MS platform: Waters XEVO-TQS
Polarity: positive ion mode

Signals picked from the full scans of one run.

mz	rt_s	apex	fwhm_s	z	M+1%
459.215	511	1.3e8	12	-	-
459.279	511	1.3e8	12	-	-
459.407	511	1.3e8	12	-	-
459.471	511	1.3e8	12	-	-
459.151	511	1.3e8	12	-	-
459.023	511	1.3e8	12	-	-
458.959	511	1.3e8	12	-	-
360.230	513	1.3e8	137	-	-
663.380	513	1.3e8	8	-	-
663.124	513	1.2e8	8	-	-
663.316	513	1.2e8	8	-	-
663.508	513	1.2e8	8	-	-
146.489	515	1.3e8	133	-	-
361.575	515	1.3e8	128	-	-
663.252	515	1.2e8	8	-	-
615.749	523	1.3e8	10	-	-
615.685	523	1.3e8	8	-	-
615.621	523	1.3e8	8	-	-
615.557	523	1.3e8	8	-	-
615.493	523	1.3e8	8	-	-
615.429	523	1.3e8	8	-	-
615.365	523	1.3e8	10	-	-
615.237	523	1.3e8	10	-	-
615.301	523	1.3e8	10	-	-
526.887	525	1.3e8	6	-	-
526.951	525	1.3e8	8	-	-
527.015	525	1.3e8	8	-	-
527.079	525	1.3e8	8	-	-
527.144	525	1.3e8	8	-	-
527.208	525	1.3e8	8	-	-
527.272	525	1.3e8	8	-	-
527.400	525	1.3e8	10	-	-
527.464	525	1.3e8	8	-	-
527.528	525	1.3e8	10	-	-
527.592	525	1.3e8	10	-	-
527.656	525	1.3e8	14	-	-
527.720	525	1.3e8	8	-	-
527.784	525	1.3e8	8	-	-
527.848	525	1.3e8	8	-	-
527.336	525	1.3e8	8	-	-
527.912	525	1.3e8	8	-	-
527.976	525	1.3e8	8	-	-
593.662	525	1.3e8	12	-	-
593.598	525	1.3e8	10	-	-
593.534	525	1.3e8	14	-	-
593.470	525	1.3e8	10	-	-
593.406	525	1.3e8	10	-	-
593.214	525	1.3e8	8	-	-
571.831	525	1.3e8	12	-	-
571.895	525	1.3e8	14	-	-
571.959	525	1.3e8	10	-	-
572.023	525	1.3e8	12	-	-
572.151	525	1.3e8	12	-	-
571.767	525	1.3e8	12	-	-
147.258	525	1.3e8	133	-	-
571.447	525	1.3e8	14	-	-
571.511	525	1.3e8	14	-	-
571.575	525	1.3e8	12	-	-
571.639	525	1.3e8	12	-	-
571.703	525	1.3e8	12	-	-
684.699	529	1.3e8	6	-	-
684.571	529	1.3e8	6	-	-
684.507	529	1.3e8	6	-	-
684.443	529	1.3e8	6	-	-
684.379	529	1.3e8	6	-	-
684.315	529	1.3e8	6	-	-
684.251	529	1.3e8	12	-	-
684.187	529	1.3e8	6	-	-
596.543	529	1.3e8	10	-	-
596.479	529	1.3e8	10	-	-
596.415	529	1.3e8	10	-	-
596.351	529	1.3e8	10	-	-
596.287	529	1.3e8	10	-	-
596.223	529	1.3e8	10	-	-
596.159	529	1.3e8	10	-	-
359.846	529	1.3e8	159	-	-
359.654	529	1.3e8	159	-	-
359.718	529	1.3e8	161	-	-
360.038	529	1.3e8	159	-	-
359.974	529	1.3e8	159	-	-
359.590	529	1.3e8	161	-	-
596.095	529	1.3e8	10	-	-
596.031	529	1.3e8	10	-	-
684.123	529	1.3e8	6	-	-
552.112	529	1.3e8	10	-	-
358.374	529	1.3e8	133	-	-
552.176	529	1.3e8	10	-	-
552.048	529	1.2e8	12	-	-
145.336	533	1.3e8	137	-	-
69.064	535	1.3e8	75	-	-
359.782	537	1.3e8	159	-	-
359.846	537	1.3e8	159	-	-
359.718	537	1.3e8	161	-	-
359.974	537	1.3e8	159	-	-
360.166	537	1.3e8	139	-	-
146.553	541	1.3e8	137	-	-
68.744	541	1.3e8	73	-	-
69.000	541	1.3e8	75	-	-
68.936	541	1.3e8	75	-	-
69.256	541	1.3e8	53	-	-
69.128	541	1.3e8	73	-	-
145.336	543	1.3e8	137	-	-
147.258	543	1.3e8	133	-	-
68.872	545	1.3e8	77	-	-
359.718	548	1.3e8	161	-	-
68.680	548	1.3e8	67	-	-
359.654	548	1.3e8	159	-	-
69.192	548	1.3e8	69	-	-
68.616	548	1.3e8	67	-	-
146.489	550	1.3e8	133	-	-
359.974	550	1.3e8	159	-	-
68.808	550	1.3e8	73	-	-
69.128	550	1.3e8	73	-	-
69.064	550	1.3e8	75	-	-
68.551	550	1.3e8	49	-	-
69.320	550	1.2e8	51	-	-
361.447	552	1.3e8	163	-	-
147.322	554	1.3e8	90	-	-
145.657	554	1.3e8	14	-	-
145.465	554	1.3e8	20	-	-
145.721	554	1.3e8	16	-	-
145.785	554	1.3e8	16	-	-
145.849	554	1.3e8	16	-	-
146.041	554	1.2e8	16	-	-
145.977	554	1.2e8	14	-	-
145.913	554	1.2e8	18	-	-
145.593	554	1.2e8	14	-	-
147.450	554	1.2e8	16	-	-
145.529	554	1.1e8	14	-	-
172.104	556	1.3e8	8	-	-
172.040	556	1.3e8	8	-	-
171.976	556	1.3e8	8	-	-
171.912	556	1.3e8	10	-	-
171.848	556	1.3e8	8	-	-
171.784	556	1.3e8	8	-	-
171.656	556	1.3e8	8	-	-
172.168	556	1.3e8	8	-	-
171.720	556	1.3e8	8	-	-
171.592	556	1.3e8	8	-	-
172.232	556	1.2e8	8	-	-
171.528	556	1.2e8	8	-	-
125.933	562	1.3e8	8	-	-
146.425	562	1.3e8	88	-	-
145.400	562	1.3e8	88	-	-
147.386	562	1.3e8	20	-	-
147.322	562	1.3e8	90	-	-
126.061	562	1.3e8	8	-	-
126.125	562	1.3e8	8	-	-
125.997	562	1.3e8	8	-	-
125.805	562	1.3e8	8	-	-
125.869	562	1.3e8	8	-	-
125.740	562	1.3e8	8	-	-
166.917	562	1.2e8	8	-	-
126.189	562	1.2e8	8	-	-
166.981	562	1.2e8	8	-	-
166.853	562	1.2e8	8	-	-
167.109	562	1.1e8	8	-	-
167.045	562	1.1e8	8	-	-
125.676	562	1.1e8	8	-	-
144.376	564	1.1e8	65	-	-
